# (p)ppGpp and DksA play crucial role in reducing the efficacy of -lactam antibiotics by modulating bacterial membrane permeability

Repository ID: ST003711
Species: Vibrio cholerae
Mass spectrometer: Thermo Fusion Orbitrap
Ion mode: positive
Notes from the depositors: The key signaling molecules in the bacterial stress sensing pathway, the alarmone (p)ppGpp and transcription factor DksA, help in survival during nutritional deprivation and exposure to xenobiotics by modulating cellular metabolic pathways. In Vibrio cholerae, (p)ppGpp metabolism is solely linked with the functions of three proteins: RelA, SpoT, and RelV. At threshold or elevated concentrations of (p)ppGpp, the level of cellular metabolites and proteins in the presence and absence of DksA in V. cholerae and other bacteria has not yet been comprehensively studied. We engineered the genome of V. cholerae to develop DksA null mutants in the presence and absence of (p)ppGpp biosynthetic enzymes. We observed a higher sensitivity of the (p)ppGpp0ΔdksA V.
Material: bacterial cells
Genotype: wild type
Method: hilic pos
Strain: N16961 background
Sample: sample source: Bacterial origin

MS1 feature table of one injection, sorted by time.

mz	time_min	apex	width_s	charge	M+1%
566.5192	1.93	1.6e4	21	1	30
303.9793	1.93	1.5e4	23	-	-
148.0969	1.93	1.3e4	12	-	-
108.9931	1.93	1.3e4	20	-	-
880.5445	1.93	1.1e4	7	-	-
722.0520	1.93	9.6e3	16	-	-
517.9894	1.93	7.6e3	16	-	-
360.9773	1.96	5.3e4	34	-	-
664.0577	1.96	2.4e4	16	-	-
305.9764	1.96	2.4e4	23	-	-
362.9740	1.96	1.9e4	25	-	-
350.5121	1.96	1.3e4	16	-	-
483.0201	1.96	1.1e4	16	-	-
680.9936	1.96	9.5e3	16	-	-
559.5293	1.96	7.1e3	18	-	-
485.0172	1.96	6.7e3	12	-	-
678.9965	1.96	6.4e3	14	-	-
158.9811	1.96	6.3e3	14	-	-
141.1135	1.96	5.4e3	27	-	-
482.3244	1.99	2.6e4	11	-	-
560.5278	1.99	2.1e4	20	-	-
312.5472	1.99	2.0e4	14	-	-
341.0454	1.99	1.8e4	14	-	-
881.5429	1.99	1.4e4	20	-	-
421.5493	1.99	1.4e4	14	-	-
348.5150	1.99	1.3e4	18	-	-
349.5135	1.99	1.1e4	21	-	-
147.0765	1.99	1.1e4	14	-	-
163.1230	1.99	1.0e4	7	-	-
743.9819	1.99	8.3e3	18	-	-
337.3143	1.99	7.6e3	25	-	-
452.0452	1.99	7.6e3	11	-	-
494.3242	1.99	7.1e3	7	-	-
368.5462	1.99	6.5e3	9	-	-
503.0511	2.02	4.3e4	16	-	-
741.9844	2.02	2.8e4	25	-	-
565.5205	2.02	2.5e4	21	-	-
71.0372	2.02	2.4e4	16	-	-
397.0447	2.02	2.2e4	12	-	-
725.5287	2.02	2.0e4	21	1	74
367.5475	2.02	2.0e4	14	-	-
981.0792	2.02	1.7e4	11	1	68
91.9665	2.02	1.5e4	25	-	-
611.0545	2.02	1.5e4	16	-	-
712.5674	2.02	1.4e4	11	-	-
616.5274	2.02	1.3e4	21	-	-
90.0608	2.02	1.3e4	12	-	-
869.0807	2.02	1.2e4	9	-	-
199.9699	2.02	1.1e4	20	-	-
526.5571	2.02	8.2e3	9	-	-
376.0154	2.02	8.1e3	11	-	-
183.0347	2.02	7.7e3	9	-	-
550.5622	2.02	7.0e3	11	-	-
284.0472	2.02	6.9e3	7	-	-
122.0965	2.02	5.6e3	9	-	-
873.0753	2.05	8.1e4	16	-	-
607.0606	2.05	8.0e4	16	1	33
289.0411	2.05	7.8e4	16	-	-
872.0766	2.05	7.1e4	16	-	-
605.0635	2.05	7.1e4	16	1	62
395.0477	2.05	6.2e4	14	-	-
658.0667	2.05	6.0e4	16	-	-
232.0438	2.05	5.7e4	16	-	-
389.0565	2.05	5.2e4	16	-	-
871.0780	2.05	4.9e4	18	-	-
723.0521	2.05	4.8e4	16	-	-
365.5504	2.05	4.6e4	14	-	-
564.5220	2.05	4.2e4	21	-	-
230.0467	2.05	4.1e4	16	-	-
656.0699	2.05	3.9e4	16	-	-
442.0598	2.05	3.7e4	16	-	-
364.5520	2.05	3.7e4	14	-	-
603.0664	2.05	3.6e4	16	-	-
472.5554	2.05	3.6e4	16	-	-
366.5490	2.05	3.4e4	11	-	-
344.0414	2.05	3.3e4	14	-	-
88.0637	2.05	3.2e4	16	-	-
495.0629	2.05	3.2e4	16	-	-
561.5264	2.05	3.1e4	21	-	-
234.0409	2.05	2.9e4	16	-	-
418.5538	2.05	2.7e4	12	-	-
419.5523	2.05	2.7e4	12	-	-
473.5542	2.05	2.6e4	16	-	-
870.0796	2.05	2.6e4	14	-	-
392.0520	2.05	2.6e4	14	-	-
722.5330	2.05	2.6e4	21	-	-
549.0647	2.05	2.5e4	11	-	-
420.5508	2.05	2.2e4	12	-	-
716.0256	2.05	2.2e4	23	-	-
194.0700	2.05	2.2e4	14	-	-
417.5552	2.05	2.0e4	12	-	-
474.5525	2.05	1.9e4	12	-	-
470.5586	2.05	1.9e4	14	-	-
196.0671	2.05	1.9e4	14	-	-
394.0488	2.05	1.8e4	16	-	-
311.5487	2.05	1.8e4	14	-	-
553.5572	2.05	1.8e4	14	-	-
885.5367	2.05	1.7e4	20	-	-
821.0701	2.05	1.6e4	16	-	-
558.0515	2.05	1.6e4	14	-	-
518.2646	2.05	1.5e4	14	-	-
552.5588	2.05	1.5e4	14	-	-
980.0802	2.05	1.4e4	14	-	-
291.0382	2.05	1.4e4	11	-	-
817.0770	2.05	1.3e4	14	-	-
551.5603	2.05	1.3e4	16	-	-
978.0836	2.05	1.3e4	12	-	-
313.5458	2.05	1.3e4	14	-	-
722.0163	2.05	1.2e4	23	-	-
140.0536	2.05	1.2e4	16	-	-
666.0547	2.05	1.2e4	14	-	-
713.5663	2.05	1.1e4	11	-	-
714.5636	2.05	1.1e4	12	-	-
390.0548	2.05	1.1e4	9	-	-
73.0342	2.05	1.1e4	14	-	-
310.5503	2.05	1.0e4	12	-	-
197.9729	2.05	1.0e4	21	-	-
872.5755	2.05	9.8e3	11	-	-
524.5602	2.05	9.8e3	12	-	-
725.0498	2.05	9.5e3	11	-	-
484.0188	2.05	8.9e3	16	-	-
601.0691	2.05	8.8e3	12	-	-
416.5567	2.05	7.9e3	12	-	-
815.0792	2.05	7.7e3	11	-	-
825.0639	2.05	7.3e3	9	-	-
429.0187	2.05	7.3e3	21	-	-
660.0637	2.08	7.1e4	16	1	14
181.0376	2.08	6.4e4	14	-	-
339.0486	2.08	5.3e4	14	-	-
563.5235	2.08	4.2e4	21	-	-
562.5249	2.08	4.2e4	21	-	-
471.5569	2.08	4.0e4	14	-	-
337.0516	2.08	2.8e4	12	-	-
450.0479	2.08	2.6e4	16	-	-
723.5317	2.08	2.6e4	21	-	-
363.5534	2.08	2.2e4	14	-	-
819.0736	2.08	2.0e4	18	-	-
882.5415	2.08	2.0e4	21	-	-
356.9825	2.08	1.8e4	25	-	-
878.0684	2.08	1.8e4	14	-	-
554.5557	2.08	1.7e4	14	1	58
505.0481	2.08	1.7e4	12	-	-
874.5724	2.08	1.7e4	11	1	57
886.5357	2.08	1.6e4	21	1	62
548.0660	2.08	1.6e4	12	-	-
873.5750	2.08	1.6e4	12	-	-
721.5340	2.08	1.6e4	21	-	-
823.0673	2.08	1.4e4	12	-	-
714.0292	2.08	1.2e4	21	-	-
411.9830	2.08	9.4e3	20	-	-
455.5201	2.08	8.3e3	7	-	-
430.0170	2.08	7.6e3	18	-	-
288.0412	2.08	6.7e3	7	-	-
413.9800	2.11	1.0e4	21	-	-
617.5251	2.11	6.7e3	20	-	-
153.1274	2.11	6.0e3	23	-	-
562.3433	2.14	4.6e4	12	2	56
492.2487	2.14	3.3e4	12	-	-
518.3173	2.14	2.6e4	12	2	39
170.1176	2.14	2.2e4	7	-	-
167.0928	2.14	1.2e4	11	-	-
188.1281	2.14	1.2e4	12	-	-
173.0920	2.14	1.1e4	18	-	-
309.2273	2.14	1.0e4	50	-	-
161.0921	2.14	9.3e3	14	-	-
148.0427	2.14	9.2e3	7	-	-
128.0707	2.14	8.8e3	35	-	-
228.0867	2.14	8.3e3	7	-	-
134.0812	2.14	8.2e3	11	-	-
496.8058	2.14	7.8e3	11	-	-
775.8550	2.17	8.2e4	9	-	-
264.1078	2.17	7.3e4	9	-	-
777.8522	2.17	6.9e4	9	-	-
758.9200	2.17	6.8e4	7	-	-
773.8580	2.17	6.3e4	7	-	-
584.3565	2.17	5.5e4	12	2	47
628.3827	2.17	5.0e4	14	2	74
750.9315	2.17	4.9e4	7	-	-
606.3696	2.17	4.9e4	12	2	70
779.8493	2.17	4.7e4	9	-	-
650.3958	2.17	4.1e4	14	2	75
490.4593	2.17	3.3e4	9	-	-
760.9170	2.17	3.2e4	7	-	-
771.8607	2.17	3.2e4	7	-	-
540.3302	2.17	3.1e4	12	2	66
738.9507	2.17	2.9e4	14	-	-
426.2616	2.17	2.6e4	12	-	-
333.3000	2.17	2.6e4	60	-	-
111.0554	2.17	2.6e4	34	-	-
490.2333	2.17	2.5e4	9	-	-
759.8811	2.17	2.1e4	7	-	-
781.8464	2.17	2.0e4	7	-	-
566.4276	2.17	1.6e4	9	-	-
408.2517	2.17	1.3e4	12	-	-
112.0619	2.17	1.1e4	9	-	-
138.0550	2.17	1.0e4	18	-	-
450.2622	2.17	1.0e4	12	-	-
145.0972	2.17	7.9e3	11	-	-
235.1904	2.17	7.7e3	48	-	-
293.1747	2.17	6.7e3	21	-	-
